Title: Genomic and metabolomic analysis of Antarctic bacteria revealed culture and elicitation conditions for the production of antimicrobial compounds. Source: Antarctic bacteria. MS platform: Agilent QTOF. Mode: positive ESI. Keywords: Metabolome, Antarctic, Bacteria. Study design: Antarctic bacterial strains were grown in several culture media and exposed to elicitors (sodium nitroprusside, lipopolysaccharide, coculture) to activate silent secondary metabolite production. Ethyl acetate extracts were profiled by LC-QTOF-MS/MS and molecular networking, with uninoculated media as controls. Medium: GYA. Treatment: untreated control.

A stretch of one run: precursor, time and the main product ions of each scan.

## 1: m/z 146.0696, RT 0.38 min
```
65.0353:0.07
92.8951:0.02
92.9490:0.04
93.0404:0.04
105.0417:0.02
118.0389:0.05
119.0619:0.01
119.8368:0.01
130.0630:0.03
139.0181:0.02
146.0689:1.00
```

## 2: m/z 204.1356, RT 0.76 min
```
121.0416:0.08
142.0419:0.11
144.0591:0.11
145.0238:0.14
146.0667:0.18
149.0807:0.11
161.0929:0.11
162.0982:1.00
163.1012:0.18
164.0491:0.13
166.9314:0.08
173.0768:0.24
177.0533:0.18
178.0558:0.13
```

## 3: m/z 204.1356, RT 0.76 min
```
55.0305:0.11
65.0154:0.21
79.0291:0.25
79.9895:0.11
91.0299:0.15
120.0518:0.23
121.0617:0.24
131.0421:0.24
134.0681:0.16
145.0602:0.49
146.0324:0.13
146.0692:0.84
147.0710:0.34
160.0833:1.00
```

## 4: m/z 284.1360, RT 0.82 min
```
95.0461:0.54
109.0801:0.72
130.0647:0.71
133.0736:0.42
136.0598:0.58
139.0976:1.00
164.0812:0.63
179.0827:0.50
209.0557:0.53
239.0672:0.57
254.1337:0.49
254.9245:0.48
255.1229:0.51
270.0710:0.57
```

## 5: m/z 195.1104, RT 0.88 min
```
70.0552:1.00
84.0365:0.09
86.0881:0.07
96.0334:0.06
98.0493:0.15
100.0111:0.05
122.0910:0.06
136.9820:0.09
141.0892:0.23
152.0265:0.05
152.0608:0.08
169.0817:0.13
169.1221:0.36
170.1267:0.03
```

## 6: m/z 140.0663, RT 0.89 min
```
52.9922:0.12
70.0545:0.06
80.9844:0.08
85.0317:0.04
96.0692:1.00
99.0800:0.04
112.1016:0.04
113.0966:0.24
115.0446:0.08
```

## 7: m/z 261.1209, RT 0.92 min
```
70.0577:1.00
71.0629:0.10
107.0401:0.10
108.0422:0.04
136.0667:0.59
137.0669:0.05
155.0732:0.16
233.1177:0.19
245.0952:0.04
```

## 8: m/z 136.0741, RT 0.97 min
```
54.0300:0.03
65.0347:0.04
77.0337:0.04
79.0522:0.04
85.0271:0.05
91.0510:0.71
92.0556:0.11
109.0702:0.03
110.0908:0.04
119.0469:0.34
120.0483:0.09
136.0725:1.00
```

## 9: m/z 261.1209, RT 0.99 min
```
70.0614:0.38
98.0571:0.40
107.0424:0.66
136.0718:1.00
147.0359:0.39
157.0898:0.53
177.9737:0.15
181.0921:0.26
218.0703:0.23
235.1478:0.56
236.0325:0.27
236.1379:0.16
237.1397:0.17
243.1015:0.25
```

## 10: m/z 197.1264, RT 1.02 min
```
70.0570:1.00
71.8813:0.06
72.0722:0.45
81.0326:0.42
105.0595:0.18
110.9353:0.16
113.0635:0.05
152.0941:0.15
169.1215:0.29
181.0915:0.14
```

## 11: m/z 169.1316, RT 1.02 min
```
70.0558:1.00
71.0590:0.20
72.0694:0.15
96.9511:0.10
99.0326:0.22
111.0737:0.13
112.1058:0.19
113.0222:0.19
119.0577:0.26
124.1025:0.44
128.0282:0.12
141.1305:0.27
143.0531:0.07
144.0723:0.15
```

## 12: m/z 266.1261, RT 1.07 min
```
70.0528:0.60
122.0480:0.75
130.0529:0.32
140.0415:0.29
144.0685:0.52
149.0590:0.24
169.0578:0.83
206.1370:0.24
208.0799:0.29
222.0854:1.00
223.0732:0.58
224.0554:0.29
248.0556:0.32
264.0925:0.66
```

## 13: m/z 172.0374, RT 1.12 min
```
81.9541:0.03
116.0439:0.09
117.0688:0.03
128.0415:0.05
143.0469:0.06
144.0373:0.02
145.0676:0.05
172.0347:1.00
```

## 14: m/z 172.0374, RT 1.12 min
```
69.0642:0.06
89.0343:0.05
104.0479:0.11
115.0495:0.08
116.0440:1.00
117.0474:0.22
127.0509:0.07
128.0437:0.22
130.0623:0.12
131.0675:0.08
144.0394:0.64
145.0403:0.22
```

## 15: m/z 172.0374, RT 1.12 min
```
52.9955:0.08
58.0604:0.10
63.0198:0.32
65.0302:0.10
81.0369:0.07
89.0349:1.00
90.0373:0.16
91.0456:0.10
104.0416:0.09
105.0649:0.08
115.0476:0.13
116.0440:0.14
127.0479:0.09
142.0630:0.07
```

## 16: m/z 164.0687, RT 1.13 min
```
81.0304:0.02
85.9106:0.02
94.0601:0.02
95.0472:0.03
97.0756:0.04
110.0900:0.02
111.0544:0.02
121.0574:0.06
122.0551:0.04
124.0733:0.02
136.0702:0.02
137.0594:0.03
139.0792:0.04
164.0647:1.00
```

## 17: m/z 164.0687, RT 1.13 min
```
65.0327:0.56
67.0503:0.25
68.0573:0.24
80.0515:0.31
98.0888:0.36
108.0750:0.30
109.0487:1.00
119.0449:0.24
122.0518:0.33
123.0627:0.34
136.0704:0.36
137.0755:0.28
140.0465:0.24
146.0551:0.80
```

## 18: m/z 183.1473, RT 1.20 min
```
70.0561:0.70
71.0580:0.25
71.0752:0.09
82.0530:0.12
86.0874:0.24
114.0857:0.12
127.0800:0.21
138.1178:1.00
139.1183:0.12
144.0753:0.12
155.1447:0.46
156.1455:0.15
158.0446:0.11
168.0635:0.13
```

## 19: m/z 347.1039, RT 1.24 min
```
121.0533:0.29
130.0524:1.00
289.0612:0.26
291.1132:0.56
316.0725:0.14
318.0859:0.28
329.1721:0.65
```

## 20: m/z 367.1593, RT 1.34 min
```
121.0185:1.00
180.0213:0.46
197.0695:0.46
202.0768:0.49
231.0764:0.61
242.0723:0.39
272.3296:0.75
280.0353:0.55
283.9989:0.66
305.2026:0.42
307.0947:0.42
317.1478:0.39
324.0426:0.53
349.1092:0.82
```

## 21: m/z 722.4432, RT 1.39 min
```
722.4440:1.00
722.6729:0.01
```

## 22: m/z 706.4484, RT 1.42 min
```
706.4316:1.00
```

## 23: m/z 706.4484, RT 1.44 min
```
95.0361:1.00
```

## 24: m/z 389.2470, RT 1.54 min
```
98.0165:0.53
119.0322:0.67
120.0321:1.00
137.0059:0.50
138.0055:0.58
149.0677:0.40
158.0064:0.61
161.0053:0.80
193.0325:0.61
201.0550:0.34
223.0490:0.40
317.0834:0.33
331.1598:0.53
374.1292:0.32
```

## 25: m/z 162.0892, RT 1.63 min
```
69.0255:0.44
76.9919:0.76
91.0050:1.00
93.0237:0.82
94.0293:0.48
95.0362:0.41
106.0206:0.54
107.0345:0.70
120.0341:0.66
121.0348:0.46
122.0131:0.61
122.0537:0.49
123.0392:0.66
134.0428:0.86
```

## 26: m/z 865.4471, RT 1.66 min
```
122.1621:0.02
148.9650:0.01
154.0300:0.01
379.0949:0.01
417.0955:0.03
468.2022:0.03
598.0341:0.02
615.0128:0.02
708.2453:0.02
719.4053:0.01
794.6464:0.02
802.4130:0.01
860.1651:0.01
865.4432:1.00
```

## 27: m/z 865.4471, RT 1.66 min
```
154.0396:0.03
208.0590:0.03
376.0644:0.02
437.1412:0.02
467.3331:0.01
473.1492:0.05
598.9263:0.02
635.1895:0.01
643.3329:0.06
644.1456:0.02
665.2035:0.01
829.0912:0.02
859.8701:0.01
865.4416:1.00
```

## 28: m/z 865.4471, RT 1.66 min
```
59.0084:0.11
125.0071:0.08
221.0232:0.06
257.0066:0.11
257.0219:0.08
358.0910:0.04
359.0721:0.05
371.0515:0.05
373.1442:0.05
429.0018:0.04
517.1804:0.06
703.1637:0.09
837.4468:0.12
865.4489:1.00
```

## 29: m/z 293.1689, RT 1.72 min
```
81.0206:0.18
109.0135:0.16
109.0496:0.83
138.0808:0.29
209.1024:0.23
221.0557:0.26
235.0730:1.00
236.0839:0.40
237.0520:0.48
254.1089:0.18
257.0945:0.18
267.0877:0.17
268.0157:0.16
277.1411:0.17
```

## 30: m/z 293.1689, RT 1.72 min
```
53.9932:0.49
58.9561:0.45
76.9931:0.41
83.0025:0.55
91.0083:1.00
105.0189:0.74
109.0524:0.52
111.0303:0.41
125.0547:0.49
134.0421:0.46
149.0412:0.57
189.0084:0.62
205.0274:0.43
247.0704:0.54
```

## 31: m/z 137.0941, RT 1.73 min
```
52.9984:0.54
53.9953:0.19
55.0011:0.15
55.0130:0.55
55.8932:0.35
62.9807:0.32
64.9963:1.00
66.0060:0.45
67.0068:0.72
68.9890:0.18
76.9939:0.73
79.0070:0.48
82.0074:0.25
88.9927:0.15
```

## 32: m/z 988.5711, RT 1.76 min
```
430.8800:0.03
650.7440:0.01
656.1983:0.03
768.4224:0.01
804.3942:0.01
936.1442:0.03
944.1751:0.03
960.6218:0.01
983.0354:0.01
988.5815:1.00
```

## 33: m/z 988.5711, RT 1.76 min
```
367.0947:0.08
506.3687:0.04
555.9199:0.03
627.9128:0.05
657.1553:0.01
810.2087:0.01
817.0151:0.05
823.3041:0.03
859.0983:0.02
882.8759:0.01
921.0536:0.04
946.7382:0.02
982.7144:0.02
988.5795:1.00
```

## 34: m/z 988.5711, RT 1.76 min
```
98.1042:0.02
120.0271:0.04
283.0080:0.03
443.8978:0.04
456.0891:0.03
506.2770:0.13
614.9411:0.04
643.1096:0.06
754.8863:0.05
846.4366:0.02
921.5002:0.05
960.5527:0.04
971.6511:0.08
988.5776:1.00
```

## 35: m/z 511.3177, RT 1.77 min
```
74.0196:0.51
97.0163:0.40
121.0114:0.60
168.9902:0.70
170.0712:0.56
253.0863:0.60
293.0771:0.42
293.0968:0.43
299.0485:0.39
316.0792:0.42
358.1996:1.00
369.0904:0.38
373.1463:0.49
378.1997:0.39
```

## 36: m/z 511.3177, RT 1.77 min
```
74.0158:1.00
86.0486:0.17
96.0299:0.18
100.0307:0.18
102.0162:0.19
121.0476:0.19
146.9677:0.14
161.0525:0.31
163.0165:0.25
168.0877:0.18
183.0402:0.15
189.0695:0.20
342.1486:0.17
364.1474:0.21
```

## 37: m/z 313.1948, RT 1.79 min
```
86.0207:0.41
122.9869:0.15
127.0031:0.41
150.9880:0.20
152.0207:0.20
158.0131:0.26
164.0594:0.20
165.0356:0.13
179.0173:0.57
182.0369:0.19
203.0867:0.17
271.0953:1.00
285.0295:0.26
297.9923:0.44
```

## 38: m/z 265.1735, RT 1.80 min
```
62.0165:0.47
76.9381:0.80
88.9933:0.62
110.9964:0.36
122.9899:0.41
127.0569:1.00
152.9987:0.36
173.0788:0.43
195.0445:0.53
207.0823:0.97
208.0832:0.60
219.0753:0.38
237.0106:0.52
237.0890:0.49
```

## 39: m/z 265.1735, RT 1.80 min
```
55.0149:0.77
56.0078:0.60
72.0339:0.60
79.0091:0.73
81.0289:0.71
91.0084:0.60
105.0220:0.75
131.0127:0.65
143.0181:0.79
154.1210:0.69
168.0310:1.00
208.0539:0.64
222.0611:0.67
222.8830:0.74
```

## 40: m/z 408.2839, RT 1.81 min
```
81.0238:0.35
122.9901:0.59
123.0292:0.20
137.0098:0.39
169.0328:0.31
181.0267:0.40
191.0582:0.38
196.0468:0.90
309.1313:0.24
310.0713:0.30
319.3947:1.00
331.1035:0.27
390.2022:0.24
393.0928:0.21
```

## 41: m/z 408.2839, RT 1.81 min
```
59.0090:0.28
94.9998:0.30
113.0456:0.31
137.0054:0.24
149.0577:0.29
179.0515:0.31
196.9910:0.27
223.0339:0.30
237.0569:1.00
237.0943:0.30
251.0920:0.28
335.1304:0.53
349.1427:0.29
366.1595:0.28
```

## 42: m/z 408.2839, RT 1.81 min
```
57.0296:1.00
71.0052:0.29
83.0038:0.48
102.0394:0.36
108.9775:0.30
117.0479:0.32
123.0311:0.36
153.0041:0.27
155.0241:0.33
191.0491:0.41
193.0277:0.31
209.0654:0.32
237.0540:0.46
293.1142:0.31
```

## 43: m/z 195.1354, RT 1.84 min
```
69.0218:0.23
71.0385:0.21
71.0751:1.00
72.0703:0.28
79.0430:0.31
81.0606:0.24
97.0542:0.33
121.0545:0.33
125.0494:0.25
127.0399:0.16
135.0681:0.22
137.0806:0.23
138.0769:0.23
153.0859:0.26
```

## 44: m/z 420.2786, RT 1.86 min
```
114.0393:0.31
178.9870:0.22
191.0983:0.42
192.0097:0.27
213.0372:1.00
255.0599:0.29
265.0955:0.28
275.1166:0.29
283.1719:0.25
303.1917:0.23
307.1034:0.19
367.0520:0.43
402.1736:0.25
404.1719:0.45
```

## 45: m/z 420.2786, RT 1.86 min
```
56.0156:0.44
67.0110:0.50
69.0262:0.41
82.9634:0.62
110.0120:0.73
121.0501:1.00
133.0570:0.44
153.0249:0.42
181.0309:0.50
192.0242:0.44
232.1095:0.42
289.0742:0.46
292.1158:0.48
305.1315:0.53
```

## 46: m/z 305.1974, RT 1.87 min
```
76.9923:0.08
93.0230:0.05
105.0210:1.00
106.0266:0.09
133.0497:0.05
167.0455:0.07
171.0633:0.05
181.0383:0.08
196.0826:0.05
199.0706:0.08
201.0853:0.18
219.0464:0.07
277.0805:0.05
279.0952:0.05
```

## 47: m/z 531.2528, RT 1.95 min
```
89.0150:0.52
148.0083:1.00
307.1204:0.81
323.9604:0.33
343.1843:0.29
392.1188:0.71
516.2765:0.47
```

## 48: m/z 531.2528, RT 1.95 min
```
116.9572:0.52
118.0315:0.28
175.0218:0.17
193.0984:0.36
222.0382:0.57
229.1026:0.58
241.0718:0.41
287.3039:0.55
326.0992:0.60
351.1288:0.41
358.1099:0.45
414.2837:1.00
436.1363:0.14
528.3289:0.34
```

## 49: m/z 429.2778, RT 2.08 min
```
83.0033:0.12
85.0156:0.07
86.0486:0.09
175.0908:0.09
229.1037:0.07
237.0934:0.13
255.0928:0.09
325.0527:0.07
331.1574:0.21
371.1873:0.08
387.1837:1.00
388.1840:0.32
389.1859:0.15
414.0565:0.09
```

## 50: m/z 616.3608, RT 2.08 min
```
59.0053:0.37
233.1137:0.36
265.0750:0.65
319.0105:0.90
320.0130:0.39
376.2118:0.54
397.1891:0.43
553.0947:0.52
573.1444:0.51
583.2648:0.80
599.3987:1.00
601.3667:0.42
603.2916:0.53
614.1039:0.62
```

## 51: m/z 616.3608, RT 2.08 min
```
57.0278:0.33
59.0081:0.85
71.0390:0.22
85.0532:0.10
86.0467:0.11
95.0393:0.09
98.0092:0.15
99.0290:0.11
209.0716:0.12
242.2291:0.43
333.1240:0.09
376.2066:1.00
377.2126:0.19
601.2750:0.13
```

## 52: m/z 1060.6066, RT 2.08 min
```
1008.1063:1.00
1014.9735:0.30
1016.6489:0.67
1056.3209:0.22
1057.7939:0.45
1059.0314:0.39
```

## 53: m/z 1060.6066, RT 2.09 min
```
329.0973:0.59
398.2028:0.71
471.2118:0.78
508.1298:0.78
561.8481:0.80
567.0568:0.48
623.4842:0.76
683.2793:0.50
731.7013:0.77
765.1743:0.82
841.3934:0.79
931.1357:0.56
976.4507:1.00
999.7912:0.81
```

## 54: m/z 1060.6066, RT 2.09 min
```
64.9329:1.00
140.0117:0.32
356.0659:0.34
360.0264:0.23
382.9966:0.27
453.1556:0.36
546.2436:0.48
563.2906:0.27
759.4170:0.26
821.4809:0.40
931.5609:0.29
941.5078:0.40
970.5369:0.43
1015.4389:0.31
```

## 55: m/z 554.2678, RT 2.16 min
```
69.0250:0.43
87.0025:0.49
89.0122:0.40
101.0511:0.44
149.0223:1.00
173.0703:0.83
217.0631:0.46
238.0878:0.57
242.2257:0.62
267.0142:0.52
288.1033:0.56
294.1192:0.75
313.2289:0.40
325.0639:0.49
```

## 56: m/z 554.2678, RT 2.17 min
```
57.0275:0.63
109.0502:0.70
158.9404:0.76
165.0109:0.46
204.0382:0.97
221.0552:0.77
247.0385:0.67
249.0623:0.47
301.1241:0.88
335.1055:0.50
346.1167:0.54
371.1080:0.48
526.2279:1.00
526.2510:0.87
```

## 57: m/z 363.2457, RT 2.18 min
```
71.0399:0.13
80.9849:1.00
81.0259:0.10
109.0503:0.09
116.9961:0.10
123.0262:0.20
175.0305:0.34
212.8904:0.11
293.0803:0.10
305.1571:0.45
306.1631:0.11
337.9792:0.39
339.9734:0.17
359.0152:0.10
```

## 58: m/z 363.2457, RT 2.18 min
```
49.9625:1.00
55.0140:0.27
57.0314:0.55
67.0121:0.82
80.9843:0.67
93.0271:0.30
97.0583:0.29
112.0387:0.29
121.0517:0.44
123.0369:0.26
144.0276:0.31
192.0905:0.29
214.0928:0.26
308.0842:0.26
```

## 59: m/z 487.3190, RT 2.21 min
```
109.0511:0.07
125.0457:0.22
229.0830:0.40
253.0905:0.17
256.7675:0.10
275.1139:0.12
370.1067:0.12
389.1406:0.10
391.1063:0.18
427.1680:0.34
435.1068:1.00
445.1879:0.22
445.2403:0.14
446.0433:0.12
```

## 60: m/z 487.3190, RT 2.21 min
```
70.0294:0.34
81.0232:0.46
83.0414:0.63
83.9952:0.50
89.0122:0.41
107.0332:0.39
109.0208:0.41
212.0923:0.48
308.2962:0.33
325.2262:0.60
357.1433:0.45
381.2187:0.38
445.2252:1.00
446.2437:0.39
```
